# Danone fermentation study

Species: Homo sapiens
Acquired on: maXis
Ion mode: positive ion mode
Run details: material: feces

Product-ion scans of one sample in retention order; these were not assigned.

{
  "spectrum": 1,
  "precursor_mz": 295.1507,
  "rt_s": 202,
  "ions": [[125.1001, 61], [149.1020, 112], [149.1359, 118], [157.0556, 63], [163.0374, 61], [163.1109, 82], [167.1446, 80], [169.0892, 69], [173.0979, 63], [175.1108, 102], [200.1505, 65], [212.0426, 61], [256.1219, 98], [277.0886, 92], [277.1987, 106], [278.1382, 65], [293.0717, 61], [295.1504, 999]]
}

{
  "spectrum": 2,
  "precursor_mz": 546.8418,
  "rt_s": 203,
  "ions": [[89.0600, 293], [131.0845, 65], [133.0846, 264], [163.0809, 67], [166.0892, 129], [177.1102, 90], [231.1802, 92], [233.0755, 157], [236.1507, 64], [243.1558, 90], [261.0775, 67], [277.0908, 84], [335.1794, 67], [337.1035, 999], [338.1056, 223], [353.1157, 67], [509.2348, 67], [527.2576, 79]]
}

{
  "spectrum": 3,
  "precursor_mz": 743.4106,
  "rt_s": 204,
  "ions": [[131.0693, 85], [133.0815, 94], [197.0709, 87], [218.1380, 94], [303.1707, 94], [311.2080, 81], [349.1843, 94], [389.1944, 90], [437.2357, 92], [445.1468, 85], [447.0999, 87], [525.2875, 108], [629.8405, 92], [732.4084, 231], [732.9272, 89], [740.9213, 314], [741.4286, 114], [743.4031, 999]]
}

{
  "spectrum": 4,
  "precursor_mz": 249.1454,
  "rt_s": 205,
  "ions": [[110.0712, 58], [123.0806, 46], [127.0708, 40], [129.0518, 51], [154.0692, 57], [155.0331, 57], [161.0974, 62], [168.0516, 62], [174.0760, 69], [177.0679, 40], [178.9761, 46], [190.1333, 53], [193.0827, 44], [194.0847, 47], [205.0373, 51], [215.1192, 40], [242.0978, 57], [249.1448, 999]]
}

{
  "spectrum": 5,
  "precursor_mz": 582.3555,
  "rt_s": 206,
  "ions": [[87.0429, 225], [89.0586, 653], [107.0712, 176], [133.0863, 627], [146.0892, 186], [149.0585, 153], [167.0728, 147], [177.1146, 999], [199.1337, 163], [221.1389, 441], [233.0665, 173], [243.1541, 372], [267.1525, 362], [337.1033, 424], [339.1169, 176], [358.0989, 176], [579.2734, 290], [579.3442, 189]]
}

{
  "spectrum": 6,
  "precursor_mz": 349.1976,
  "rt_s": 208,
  "ions": [[105.0439, 54], [107.0511, 106], [143.0833, 51], [159.0531, 55], [177.1200, 50], [181.0513, 136], [193.1259, 52], [199.1095, 65], [206.1294, 57], [207.0824, 58], [245.1212, 85], [267.1573, 60], [275.1598, 51], [313.1614, 143], [331.1769, 75], [347.0586, 50], [347.2620, 97], [349.1989, 999]]
}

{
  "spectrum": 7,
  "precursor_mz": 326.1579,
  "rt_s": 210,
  "ions": [[127.0769, 114], [133.1021, 120], [154.0934, 99], [155.1068, 129], [163.1126, 117], [167.1072, 155], [183.0935, 96], [205.0850, 105], [221.1072, 96], [239.1241, 200], [263.0777, 99], [291.1617, 141], [291.1949, 203], [307.1700, 147], [308.1418, 114], [309.1676, 221], [324.1891, 227], [326.1582, 999]]
}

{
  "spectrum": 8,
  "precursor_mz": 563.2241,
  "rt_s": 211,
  "ions": [[87.0427, 38], [133.0874, 52], [145.1021, 31], [249.1106, 265], [250.1025, 31], [263.0989, 31], [290.0936, 59], [335.1481, 43], [335.1908, 49], [337.1047, 999], [337.1687, 30], [338.1084, 267], [365.1449, 43], [450.1409, 31]]
}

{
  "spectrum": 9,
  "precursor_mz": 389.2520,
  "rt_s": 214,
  "ions": [[97.0651, 18], [105.0339, 24], [111.0423, 26], [133.0288, 22], [189.0645, 17], [195.0759, 24], [203.0881, 31], [227.1337, 25], [229.1350, 20], [245.1388, 24], [291.0971, 20], [319.0957, 34], [337.1107, 46], [338.0972, 18], [351.1266, 21], [372.2204, 17], [373.1877, 53], [389.2505, 999]]
}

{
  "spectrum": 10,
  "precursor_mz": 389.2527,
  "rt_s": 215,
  "ions": [[125.0944, 27], [150.0594, 29], [203.1446, 39], [206.0925, 26], [217.0784, 32], [219.0748, 36], [227.1457, 26], [235.0960, 28], [245.1429, 39], [247.0833, 29], [281.1623, 30], [308.1377, 33], [334.2201, 28], [335.2033, 32], [369.9491, 27], [370.1023, 28], [387.2327, 38], [389.2516, 999]]
}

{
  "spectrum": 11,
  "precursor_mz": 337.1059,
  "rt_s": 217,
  "ions": [[326.6602, 9], [335.1837, 276], [337.1047, 999]]
}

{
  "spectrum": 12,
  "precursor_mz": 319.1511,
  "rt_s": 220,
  "ions": [[121.1018, 160], [140.0699, 160], [149.0619, 240], [150.0652, 420], [173.0639, 160], [177.0538, 230], [178.1176, 160], [203.0716, 909], [204.0694, 225], [221.1130, 165], [228.1079, 170], [251.1568, 210], [261.1085, 190], [281.1346, 310], [288.1338, 185], [303.1544, 195], [317.1307, 265], [319.1526, 999]]
}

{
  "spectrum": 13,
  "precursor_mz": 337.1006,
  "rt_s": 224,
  "ions": [[101.9979, 7], [127.1055, 7], [143.1086, 8], [151.1185, 7], [167.0710, 19], [185.1295, 7], [199.0163, 8], [222.1151, 7], [223.1340, 22], [239.0872, 8], [250.1399, 13], [275.1314, 9], [283.1035, 8], [328.1322, 8], [335.0908, 7], [335.1827, 106], [335.2248, 14], [337.1050, 999]]
}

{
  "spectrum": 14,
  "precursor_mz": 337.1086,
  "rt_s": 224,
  "ions": [[125.8791, 8], [127.0374, 7], [132.0880, 6], [137.1017, 6], [167.0691, 19], [179.0894, 6], [213.1445, 6], [218.0289, 6], [223.1307, 13], [230.0914, 7], [275.1205, 6], [277.1390, 8], [302.2166, 7], [319.1924, 7], [321.1727, 7], [335.1209, 6], [335.1840, 166], [337.1052, 999]]
}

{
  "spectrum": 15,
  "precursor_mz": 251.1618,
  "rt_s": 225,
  "ions": [[77.0405, 69], [84.0829, 66], [95.0859, 69], [135.0846, 85], [144.0733, 98], [145.0912, 126], [153.0881, 98], [155.0914, 69], [164.1083, 69], [171.0677, 107], [175.0780, 117], [180.0047, 82], [193.1262, 95], [194.1201, 91], [206.1157, 76], [229.1120, 85], [233.1557, 85], [251.1651, 999]]
}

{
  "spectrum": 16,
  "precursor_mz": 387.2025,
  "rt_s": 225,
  "ions": [[79.0537, 246], [109.1002, 359], [143.0674, 267], [147.0509, 310], [163.0775, 302], [167.1125, 345], [195.0785, 317], [210.0945, 302], [231.1317, 302], [261.1710, 267], [291.1248, 331], [309.2249, 260], [336.2183, 352], [346.6776, 253], [351.2199, 373], [371.1746, 324], [385.1447, 302], [387.2046, 999]]
}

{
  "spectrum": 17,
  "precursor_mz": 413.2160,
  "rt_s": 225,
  "ions": [[121.0997, 70], [141.0925, 89], [149.0612, 113], [174.1557, 64], [183.0057, 64], [209.1051, 70], [263.1262, 56], [337.1696, 72], [351.1354, 118], [352.1394, 81], [359.2228, 83], [361.1966, 107], [377.2307, 62], [393.2674, 56], [395.1596, 65], [411.1656, 394], [411.2321, 86], [413.2144, 999]]
}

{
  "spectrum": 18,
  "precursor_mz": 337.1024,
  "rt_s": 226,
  "ions": [[101.0585, 8], [129.0524, 8], [152.0867, 9], [157.0116, 8], [169.0766, 10], [218.1330, 9], [243.0959, 12], [268.0262, 18], [278.1509, 8], [291.1112, 16], [301.2148, 11], [303.1643, 9], [314.1246, 8], [321.1366, 18], [325.6509, 8], [335.0902, 10], [335.1841, 131], [337.1057, 999]]
}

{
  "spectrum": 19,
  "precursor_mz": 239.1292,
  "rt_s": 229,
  "ions": [[105.0342, 382], [107.0491, 42], [163.0750, 999], [164.0785, 189]]
}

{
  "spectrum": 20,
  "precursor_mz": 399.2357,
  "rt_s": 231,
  "ions": [[113.0251, 126], [122.1048, 132], [129.0501, 109], [133.1037, 159], [149.0573, 248], [149.0971, 136], [195.1163, 126], [209.1165, 119], [215.0268, 205], [221.1098, 152], [228.0562, 119], [241.0906, 112], [277.0989, 132], [315.1526, 129], [379.2387, 155], [397.2160, 271], [397.2566, 169], [399.2381, 999]]
}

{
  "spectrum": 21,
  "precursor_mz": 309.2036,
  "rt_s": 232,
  "ions": [[95.0507, 85], [107.0876, 137], [125.0951, 81], [135.0810, 85], [137.0902, 81], [147.0640, 94], [167.1050, 103], [189.1250, 96], [190.1089, 85], [195.0517, 101], [227.1769, 121], [245.1887, 87], [247.2000, 85], [273.1854, 99], [291.1910, 139], [307.1388, 85], [307.1887, 356], [309.2028, 999]]
}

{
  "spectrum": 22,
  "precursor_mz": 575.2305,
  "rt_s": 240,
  "ions": [[261.1105, 556], [262.1136, 62], [335.1851, 66], [337.1054, 999], [338.1071, 169], [365.1351, 71]]
}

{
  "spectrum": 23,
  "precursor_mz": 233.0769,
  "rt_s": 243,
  "ions": [[99.0820, 35], [105.0339, 69], [123.0406, 40], [134.0605, 37], [135.1170, 33], [166.0585, 39], [175.1961, 51], [179.1088, 39], [183.0846, 43], [188.0919, 33], [190.9568, 44], [195.1051, 45], [197.0080, 33], [203.1112, 37], [211.1000, 79], [218.0681, 41], [222.1047, 39], [233.0801, 999]]
}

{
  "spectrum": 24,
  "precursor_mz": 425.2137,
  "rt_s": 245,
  "ions": [[121.1033, 87], [133.0980, 77], [137.0610, 54], [139.0757, 58], [146.0270, 50], [153.9086, 51], [155.0705, 78], [170.0993, 45], [171.1061, 44], [231.1358, 45], [245.1371, 51], [261.1100, 61], [388.2661, 55], [389.1981, 59], [391.2400, 59], [423.1936, 111], [423.2475, 91], [425.2130, 999]]
}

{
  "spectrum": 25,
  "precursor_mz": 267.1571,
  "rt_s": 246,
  "ions": [[105.0327, 144], [120.0897, 84], [122.1015, 93], [135.0774, 108], [143.1104, 87], [154.9501, 99], [162.0625, 90], [178.1267, 96], [189.1275, 78], [202.1063, 75], [210.0715, 93], [215.0215, 123], [229.1376, 105], [235.0921, 99], [237.0624, 102], [242.2954, 96], [251.2001, 99], [267.1579, 999]]
}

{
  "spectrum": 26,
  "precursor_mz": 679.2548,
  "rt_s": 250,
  "ions": [[165.1284, 45], [245.0729, 39], [310.1338, 42], [337.1030, 469], [338.1140, 90], [347.7057, 34], [365.1374, 999], [365.2169, 60], [366.1398, 275], [367.1429, 39], [367.2000, 39], [411.1838, 42], [431.2820, 40], [471.1810, 34], [553.2671, 49], [676.4051, 39], [677.2770, 52], [677.3193, 37]]
}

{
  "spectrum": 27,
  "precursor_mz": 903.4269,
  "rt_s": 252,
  "ions": [[227.0585, 52], [245.0694, 82], [263.0802, 73], [301.0960, 126], [319.1031, 35], [455.2207, 51], [471.1905, 999], [472.1954, 263], [473.2045, 48], [903.4240, 123]]
}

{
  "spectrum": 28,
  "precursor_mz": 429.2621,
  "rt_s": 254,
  "ions": [[97.1040, 73], [125.0942, 59], [149.0567, 58], [161.0628, 57], [163.1101, 79], [189.1136, 172], [227.1269, 249], [245.1360, 81], [259.1290, 97], [275.1296, 54], [281.2302, 66], [393.2610, 62], [393.3746, 58], [413.2521, 74], [415.2383, 133], [427.2324, 106], [427.2644, 105], [429.2649, 999]]
}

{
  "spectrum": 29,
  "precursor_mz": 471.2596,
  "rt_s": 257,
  "ions": [[110.1061, 53], [123.0798, 69], [125.0965, 61], [135.1161, 66], [147.1143, 47], [151.0417, 64], [153.1278, 61], [163.1122, 79], [181.1202, 81], [227.1270, 124], [261.1097, 102], [265.1194, 45], [283.1542, 54], [453.2454, 91], [469.2019, 89], [469.2470, 89], [469.2727, 119], [471.2582, 999]]
}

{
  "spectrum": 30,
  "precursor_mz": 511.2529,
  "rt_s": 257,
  "ions": [[127.1167, 25], [139.1155, 33], [167.0862, 24], [173.0769, 29], [193.0895, 26], [245.1361, 30], [263.0900, 29], [287.1279, 33], [293.2110, 27], [345.1351, 36], [378.2162, 26], [473.2893, 30], [493.2811, 26], [508.2639, 53], [509.1887, 35], [509.2571, 72], [509.3436, 42], [511.2529, 999]]
}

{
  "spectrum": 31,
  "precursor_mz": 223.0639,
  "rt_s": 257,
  "ions": [[149.0128, 272], [172.9483, 284], [175.0366, 375], [179.0252, 431], [183.0630, 363], [187.0959, 397], [189.9320, 352], [192.0968, 340], [193.0751, 318], [202.0790, 477], [202.1053, 340], [205.1591, 318], [206.1542, 318], [209.0115, 659], [212.0009, 386], [216.0716, 284], [217.0784, 375], [223.0663, 999]]
}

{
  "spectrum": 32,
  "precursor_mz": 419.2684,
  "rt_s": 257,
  "ions": [[149.0581, 188], [151.1091, 232], [153.0895, 228], [195.1170, 203], [203.1261, 237], [213.1461, 188], [227.1280, 193], [232.1054, 178], [240.7916, 188], [259.1559, 425], [260.1696, 188], [264.1094, 198], [267.1161, 208], [383.2370, 208], [400.4388, 222], [401.2524, 999], [417.1831, 213], [417.2324, 534]]
}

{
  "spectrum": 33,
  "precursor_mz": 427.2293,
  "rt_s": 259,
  "ions": [[81.0685, 55], [101.0612, 99], [121.1037, 57], [129.0667, 48], [143.1093, 107], [155.1025, 45], [165.0903, 48], [236.1139, 50], [247.1086, 59], [293.1080, 60], [344.1248, 66], [383.0829, 54], [395.2860, 56], [403.8817, 55], [409.2876, 47], [411.2520, 97], [425.2113, 135], [427.2312, 999]]
}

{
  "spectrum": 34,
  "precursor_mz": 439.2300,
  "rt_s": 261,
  "ions": [[95.0495, 121], [95.0846, 107], [107.0537, 92], [109.0611, 114], [124.0785, 136], [125.0623, 76], [133.0961, 83], [163.1459, 74], [169.1296, 76], [227.1235, 105], [268.1320, 87], [315.1458, 78], [331.2303, 80], [401.2546, 89], [430.6906, 80], [437.2110, 179], [437.2404, 192], [439.2308, 999]]
}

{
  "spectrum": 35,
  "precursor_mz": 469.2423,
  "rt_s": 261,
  "ions": [[129.0728, 66], [180.8935, 59], [213.1180, 51], [231.1416, 65], [281.1453, 120], [297.1480, 74], [306.1619, 74], [358.1530, 66], [387.2046, 94], [427.7722, 58], [439.1458, 52], [449.3027, 72], [465.1015, 58], [467.1553, 69], [467.2205, 184], [467.2600, 227], [467.3072, 99], [469.2404, 999]]
}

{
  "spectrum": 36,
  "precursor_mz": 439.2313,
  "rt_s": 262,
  "ions": [[93.0712, 54], [95.0479, 54], [99.0446, 83], [125.0961, 111], [155.0354, 83], [164.0850, 53], [223.0552, 53], [227.1222, 81], [249.1502, 57], [297.1749, 54], [335.1957, 90], [338.0475, 56], [361.1440, 53], [367.2370, 58], [407.2454, 66], [437.2578, 151], [437.2981, 113], [439.2301, 999]]
}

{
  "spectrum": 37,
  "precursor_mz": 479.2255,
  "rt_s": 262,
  "ions": [[101.0691, 54], [105.0344, 50], [169.1019, 41], [180.0677, 45], [200.0501, 46], [209.1546, 41], [217.1132, 50], [229.1375, 45], [265.1413, 71], [279.2004, 46], [320.1584, 42], [344.1992, 53], [353.2014, 87], [401.1908, 53], [459.2803, 49], [476.2672, 60], [477.2811, 184], [479.2263, 999]]
}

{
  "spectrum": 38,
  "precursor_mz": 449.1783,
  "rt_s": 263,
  "ions": [[122.1040, 68], [125.0971, 69], [131.0834, 71], [161.0972, 67], [179.0709, 71], [238.1093, 72], [241.1409, 147], [245.1388, 204], [259.1505, 186], [260.1560, 82], [276.1314, 69], [334.0952, 72], [411.2391, 76], [412.2541, 69], [429.2493, 189], [447.2273, 189], [447.2922, 117], [449.1819, 999]]
}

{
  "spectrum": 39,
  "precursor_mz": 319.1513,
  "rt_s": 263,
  "ions": [[77.0033, 66], [111.0829, 71], [120.0798, 64], [123.0826, 61], [149.0543, 64], [150.0627, 69], [204.8792, 79], [205.9267, 87], [217.9939, 79], [247.0490, 69], [281.1022, 82], [287.0623, 69], [288.1407, 69], [296.1423, 82], [312.1318, 107], [315.8688, 74], [317.1192, 107], [319.1556, 999]]
}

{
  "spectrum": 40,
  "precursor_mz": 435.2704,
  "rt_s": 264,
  "ions": [[105.0344, 58], [109.0993, 47], [125.0927, 40], [151.0774, 43], [153.1306, 40], [207.0686, 59], [212.9984, 39], [221.0757, 46], [245.1323, 45], [317.2127, 45], [381.2526, 42], [399.2299, 46], [415.2390, 44], [418.2362, 51], [425.0684, 39], [433.1591, 59], [433.2158, 149], [435.2715, 999]]
}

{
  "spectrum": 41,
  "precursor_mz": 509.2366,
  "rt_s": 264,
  "ions": [[93.0710, 85], [133.0611, 75], [189.0063, 89], [237.1497, 110], [281.0742, 78], [299.1260, 165], [304.3567, 82], [311.2282, 92], [335.1924, 78], [381.1858, 87], [407.1571, 92], [432.3042, 82], [473.1451, 80], [493.2755, 99], [506.3399, 162], [507.1911, 113], [507.2841, 397], [509.2333, 999]]
}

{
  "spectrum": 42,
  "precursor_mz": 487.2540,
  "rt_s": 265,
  "ions": [[125.0978, 201], [133.1028, 450], [137.1013, 134], [151.1136, 195], [159.0780, 150], [165.1283, 144], [173.0825, 195], [179.1057, 182], [204.1012, 140], [227.1254, 999], [245.1376, 220], [246.1344, 124], [299.0864, 172], [299.1500, 498], [333.1674, 169], [469.2341, 929], [470.2424, 233], [485.2158, 137]]
}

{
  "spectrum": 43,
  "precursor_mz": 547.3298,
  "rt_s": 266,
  "ions": [[147.1194, 54], [155.1089, 49], [173.1288, 48], [212.1304, 69], [255.1487, 294], [309.2058, 87], [335.1815, 80], [337.1023, 333], [338.1103, 113], [348.2045, 61], [362.2235, 56], [422.2444, 836], [423.2448, 226], [424.2549, 55], [515.2012, 51], [545.2357, 63], [545.3029, 153], [547.3330, 999]]
}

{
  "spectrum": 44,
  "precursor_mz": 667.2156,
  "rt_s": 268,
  "ions": [[203.0707, 39], [242.2758, 31], [337.1057, 552], [337.2013, 32], [338.1090, 175], [351.1811, 40], [351.2165, 84], [353.0987, 999], [353.2352, 151], [354.1026, 195], [356.1225, 42], [468.1820, 36], [664.2976, 34], [664.3933, 52], [665.3466, 33], [665.4003, 35]]
}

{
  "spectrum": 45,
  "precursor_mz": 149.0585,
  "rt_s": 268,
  "ions": [[84.9608, 12], [105.0343, 270], [106.0378, 19], [113.8528, 26], [122.1040, 19], [131.0841, 18], [132.0052, 13], [136.0104, 14], [144.9874, 15], [146.1002, 16], [149.0595, 999]]
}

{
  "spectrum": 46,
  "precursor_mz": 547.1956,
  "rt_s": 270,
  "ions": [[85.0673, 110], [233.0793, 166], [245.1433, 112], [261.1086, 190], [289.1740, 84], [295.1009, 97], [323.0823, 84], [327.1205, 91], [333.2085, 101], [337.1067, 999], [338.1011, 112], [341.1562, 84], [349.1561, 86], [385.1360, 86], [415.2372, 232], [431.2880, 86], [544.3044, 202], [545.3314, 373]]
}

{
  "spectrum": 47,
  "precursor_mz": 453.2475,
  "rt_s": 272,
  "ions": [[95.0577, 49], [151.0770, 36], [155.1080, 50], [163.1104, 79], [184.0317, 46], [204.0749, 43], [209.1194, 86], [215.1681, 39], [227.1238, 35], [245.0749, 49], [253.1686, 39], [265.1441, 61], [269.1353, 45], [299.1507, 51], [351.1791, 48], [451.2331, 73], [451.2663, 181], [453.2469, 999]]
}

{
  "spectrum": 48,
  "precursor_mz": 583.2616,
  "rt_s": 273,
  "ions": [[93.0695, 46], [131.0846, 42], [153.0891, 51], [227.1189, 68], [265.1535, 38], [267.1596, 52], [297.1245, 599], [298.1261, 57], [299.1379, 51], [343.1573, 42], [365.1357, 54], [409.1822, 47], [523.2215, 44], [564.3792, 43], [565.3518, 46], [580.3448, 117], [581.3546, 81], [583.2574, 999]]
}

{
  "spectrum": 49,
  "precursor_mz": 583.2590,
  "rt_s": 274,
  "ions": [[125.0984, 116], [175.0717, 72], [194.1117, 77], [237.1046, 71], [251.1837, 66], [263.0987, 64], [267.1055, 88], [297.1215, 687], [298.1275, 69], [365.1300, 116], [403.1734, 108], [438.2542, 66], [497.2032, 77], [523.2153, 91], [580.3483, 216], [581.2865, 125], [581.3557, 110], [583.2630, 999]]
}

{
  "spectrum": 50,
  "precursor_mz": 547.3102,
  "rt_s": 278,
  "ions": [[149.0603, 113], [153.0891, 102], [189.1133, 159], [199.1052, 130], [213.1170, 122], [227.1275, 250], [231.1197, 111], [233.0834, 102], [337.1073, 999], [338.1074, 200], [355.2031, 105], [359.2020, 115], [360.2097, 126], [369.2370, 155], [387.2015, 166], [401.2176, 180], [529.3077, 301], [545.3543, 200]]
}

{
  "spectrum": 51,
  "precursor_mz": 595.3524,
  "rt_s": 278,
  "ions": [[141.0929, 171], [180.1018, 999], [181.1039, 174], [227.1279, 220], [239.1086, 180], [269.1343, 239], [293.1703, 186], [303.1698, 391], [305.1862, 341], [337.1012, 307], [345.1837, 202], [349.2029, 211], [359.1554, 174], [470.2638, 202], [577.3228, 168], [592.3401, 220], [593.3329, 475], [595.3492, 828]]
}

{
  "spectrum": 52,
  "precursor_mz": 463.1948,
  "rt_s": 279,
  "ions": [[85.0650, 44], [125.0915, 38], [135.1196, 45], [151.0763, 55], [161.0127, 38], [199.0296, 37], [243.0835, 53], [245.1419, 54], [345.1773, 60], [347.1089, 48], [389.2338, 38], [410.2662, 48], [411.2985, 52], [425.2503, 66], [460.3633, 40], [461.2511, 60], [461.2922, 64], [463.1931, 999]]
}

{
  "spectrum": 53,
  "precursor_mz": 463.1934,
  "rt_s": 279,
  "ions": [[189.1218, 49], [201.1382, 50], [210.1344, 56], [217.1400, 77], [227.1259, 58], [231.0549, 47], [245.1529, 54], [259.1205, 49], [273.1791, 58], [347.1027, 58], [363.3000, 46], [381.0963, 47], [419.1088, 57], [425.2502, 102], [443.2569, 54], [444.2672, 50], [461.2643, 123], [463.1950, 999]]
}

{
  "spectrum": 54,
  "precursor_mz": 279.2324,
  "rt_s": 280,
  "ions": [[79.0610, 97], [81.0701, 160], [109.1019, 150], [113.0635, 119], [122.0462, 91], [123.0799, 97], [125.0612, 188], [151.1088, 125], [155.1119, 88], [160.1196, 88], [163.1496, 100], [165.0923, 122], [193.1244, 103], [195.0744, 185], [201.1168, 119], [251.2418, 94], [256.0904, 113], [279.2357, 999]]
}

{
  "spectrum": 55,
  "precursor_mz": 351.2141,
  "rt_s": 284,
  "ions": [[85.0290, 45], [99.0871, 42], [105.0334, 56], [109.0982, 39], [133.0909, 49], [135.1178, 43], [141.0399, 42], [217.0883, 40], [233.0792, 40], [264.1386, 43], [305.2130, 43], [307.1652, 42], [311.1193, 47], [324.1559, 46], [344.2821, 45], [349.1628, 49], [349.1977, 158], [351.2128, 999]]
}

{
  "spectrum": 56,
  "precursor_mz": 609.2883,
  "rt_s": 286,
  "ions": [[189.1054, 34], [209.0747, 42], [227.1303, 73], [245.1459, 37], [297.1423, 33], [313.2695, 32], [337.1055, 69], [337.2339, 64], [355.2343, 32], [365.1465, 64], [400.2466, 34], [405.6993, 34], [423.1913, 86], [435.1922, 43], [588.3520, 36], [607.2768, 78], [607.3491, 82], [609.2850, 999]]
}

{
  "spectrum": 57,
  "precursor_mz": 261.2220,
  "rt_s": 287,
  "ions": [[95.0470, 261], [109.0980, 253], [116.0305, 238], [121.0974, 177], [133.1006, 207], [137.0861, 169], [138.0630, 269], [139.1096, 246], [149.0906, 192], [159.0802, 207], [163.1126, 438], [167.0754, 161], [179.1064, 200], [187.0762, 161], [233.2328, 177], [243.0882, 177], [243.2078, 369], [261.2225, 999]]
}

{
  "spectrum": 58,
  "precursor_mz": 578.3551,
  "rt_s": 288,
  "ions": [[125.0967, 421], [189.1133, 387], [227.1291, 795], [267.1579, 619], [337.1092, 557], [355.2097, 408], [365.1329, 394], [373.2238, 999], [383.2012, 285], [387.2393, 517], [401.2117, 564], [402.2162, 279], [415.2351, 370], [525.3020, 330], [543.3117, 411], [544.3287, 360], [562.3342, 285], [575.3159, 482]]
}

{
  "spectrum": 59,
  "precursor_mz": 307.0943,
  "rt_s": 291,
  "ions": [[91.0572, 32], [101.0589, 31], [119.0874, 73], [135.1075, 37], [167.0231, 39], [183.0396, 33], [188.9708, 42], [189.1330, 39], [193.1576, 36], [225.0067, 40], [244.1013, 37], [253.9433, 40], [256.0698, 38], [256.0901, 33], [263.0790, 50], [291.1923, 55], [305.1526, 111], [307.0960, 999]]
}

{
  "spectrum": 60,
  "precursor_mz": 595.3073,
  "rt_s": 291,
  "ions": [[123.0828, 58], [137.0578, 35], [175.1322, 33], [209.0779, 89], [228.1337, 55], [267.1527, 35], [279.1544, 145], [280.1607, 67], [337.1061, 141], [338.1063, 67], [401.2569, 34], [407.1953, 35], [409.2195, 98], [410.2357, 57], [592.3214, 50], [592.3984, 66], [593.3304, 105], [595.3107, 999]]
}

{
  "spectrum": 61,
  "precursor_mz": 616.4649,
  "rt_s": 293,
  "ions": [[95.0871, 156], [117.0904, 232], [125.0964, 198], [175.1309, 260], [177.1308, 149], [219.1108, 160], [227.1259, 194], [233.1838, 163], [337.1066, 343], [353.0724, 177], [397.1997, 160], [418.2285, 180], [599.4345, 278], [600.4630, 163], [613.3111, 510], [614.3139, 173], [614.3592, 260], [616.4615, 999]]
}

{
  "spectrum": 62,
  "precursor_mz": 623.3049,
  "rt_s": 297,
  "ions": [[209.0762, 48], [211.0977, 29], [249.1095, 16], [308.1931, 12], [337.0987, 23], [378.1479, 13], [391.2805, 15], [435.2001, 67], [436.1995, 28], [437.2125, 66], [438.2200, 18], [447.2339, 16], [448.2217, 13], [585.3142, 18], [621.3076, 21], [621.3383, 30], [621.4158, 42], [623.3057, 999]]
}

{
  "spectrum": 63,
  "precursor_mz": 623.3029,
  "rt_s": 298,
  "ions": [[121.0991, 28], [209.0789, 96], [227.1253, 34], [228.1324, 27], [307.1895, 59], [323.1452, 29], [337.1082, 65], [338.1057, 28], [379.1086, 27], [431.2739, 33], [435.2018, 81], [437.2178, 65], [540.0134, 28], [604.3666, 31], [620.3765, 44], [621.3195, 59], [621.4169, 183], [623.3057, 999]]
}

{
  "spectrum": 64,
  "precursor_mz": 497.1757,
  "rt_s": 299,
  "ions": [[89.0622, 74], [97.0977, 51], [121.0654, 71], [121.1015, 41], [147.1192, 61], [149.1321, 42], [181.0998, 49], [191.0729, 46], [277.0658, 65], [277.2143, 51], [278.0729, 42], [375.1387, 85], [451.0827, 50], [479.3068, 65], [495.0814, 46], [495.2579, 49], [495.3469, 51], [497.1787, 999]]
}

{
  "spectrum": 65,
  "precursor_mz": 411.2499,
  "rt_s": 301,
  "ions": [[156.0397, 113], [162.1052, 116], [187.1425, 205], [191.1607, 144], [211.1299, 150], [215.1889, 181], [245.0616, 157], [255.1356, 113], [279.2347, 140], [331.1438, 116], [351.2111, 127], [358.2465, 113], [364.9842, 106], [371.2169, 106], [375.2807, 116], [409.2138, 161], [409.2502, 127], [411.2552, 999]]
}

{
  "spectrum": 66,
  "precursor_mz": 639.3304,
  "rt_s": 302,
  "ions": [[189.1139, 98], [192.1538, 100], [193.1208, 93], [321.1657, 93], [335.2203, 105], [357.3006, 112], [371.2198, 103], [417.2325, 98], [443.2050, 103], [447.2333, 117], [605.3422, 107], [635.4502, 124], [636.3141, 112], [636.4413, 518], [637.3323, 320], [637.4066, 147], [637.4423, 138], [639.3346, 999]]
}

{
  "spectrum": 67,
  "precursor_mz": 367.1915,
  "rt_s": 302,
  "ions": [[130.0761, 52], [133.0943, 38], [147.1290, 38], [152.9970, 68], [153.0941, 40], [162.9807, 94], [180.9897, 133], [199.0020, 200], [211.0677, 55], [222.0196, 50], [253.1618, 47], [255.0527, 50], [255.0689, 51], [349.1964, 42], [349.2378, 65], [351.2510, 47], [365.1338, 999], [365.2286, 56]]
}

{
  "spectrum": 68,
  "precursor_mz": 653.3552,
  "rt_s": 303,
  "ions": [[337.1051, 999], [337.2355, 43], [338.1073, 252], [651.3691, 35], [653.3520, 142]]
}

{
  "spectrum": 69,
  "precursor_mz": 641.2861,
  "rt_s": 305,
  "ions": [[143.1058, 77], [149.0621, 92], [189.1124, 67], [227.1286, 328], [245.0688, 250], [263.0800, 191], [295.2161, 64], [324.1436, 173], [331.1943, 70], [337.1076, 209], [453.1804, 302], [454.1812, 81], [471.1924, 149], [624.3503, 62], [638.3820, 86], [639.3492, 100], [639.4009, 92], [641.2851, 999]]
}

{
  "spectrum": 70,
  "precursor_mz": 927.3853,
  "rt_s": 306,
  "ions": [[129.0695, 37], [247.1439, 61], [305.1909, 36], [365.2206, 42], [627.2846, 49], [678.9759, 38], [747.3045, 99], [790.9838, 58], [807.3398, 57], [808.3382, 45], [867.3552, 223], [868.3691, 92], [869.3569, 63], [923.0091, 640], [923.4368, 42], [924.0175, 196], [925.0273, 39], [927.3844, 999]]
}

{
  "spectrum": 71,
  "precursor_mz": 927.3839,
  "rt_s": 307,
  "ions": [[247.9326, 69], [256.9667, 47], [305.1890, 63], [365.2142, 53], [507.2419, 41], [567.2548, 89], [687.3033, 46], [747.3086, 41], [790.9868, 38], [792.0038, 61], [807.3427, 80], [809.3471, 39], [867.3706, 120], [868.3668, 62], [923.0132, 603], [924.0104, 203], [925.4484, 50], [927.3826, 999]]
}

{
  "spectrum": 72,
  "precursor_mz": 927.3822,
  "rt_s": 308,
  "ions": [[185.0965, 46], [247.9318, 84], [319.9346, 61], [321.9336, 54], [339.9444, 50], [365.2090, 101], [567.2521, 85], [627.2723, 61], [688.2892, 50], [790.9857, 66], [807.3479, 60], [808.3375, 47], [867.3667, 205], [868.3828, 58], [923.0159, 779], [924.0250, 252], [925.0124, 93], [927.3854, 999]]
}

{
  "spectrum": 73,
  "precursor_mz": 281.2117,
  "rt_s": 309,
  "ions": [[95.0732, 59], [121.1101, 71], [127.1099, 104], [133.1045, 59], [139.1128, 71], [152.0311, 59], [159.0434, 67], [161.1337, 59], [191.0646, 71], [197.0491, 55], [230.9800, 55], [242.0112, 65], [263.2041, 205], [264.2077, 136], [265.2148, 83], [277.1660, 55], [279.2324, 205], [281.2093, 999]]
}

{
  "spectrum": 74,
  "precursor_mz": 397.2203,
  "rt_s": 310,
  "ions": [[109.1045, 32], [118.0723, 37], [126.1034, 49], [133.1090, 49], [165.1324, 34], [195.1787, 34], [202.1041, 47], [213.0540, 37], [215.0207, 39], [216.9800, 34], [261.1217, 40], [322.0464, 34], [353.1963, 59], [367.1901, 40], [380.3286, 34], [395.1185, 59], [395.1968, 55], [397.2193, 999]]
}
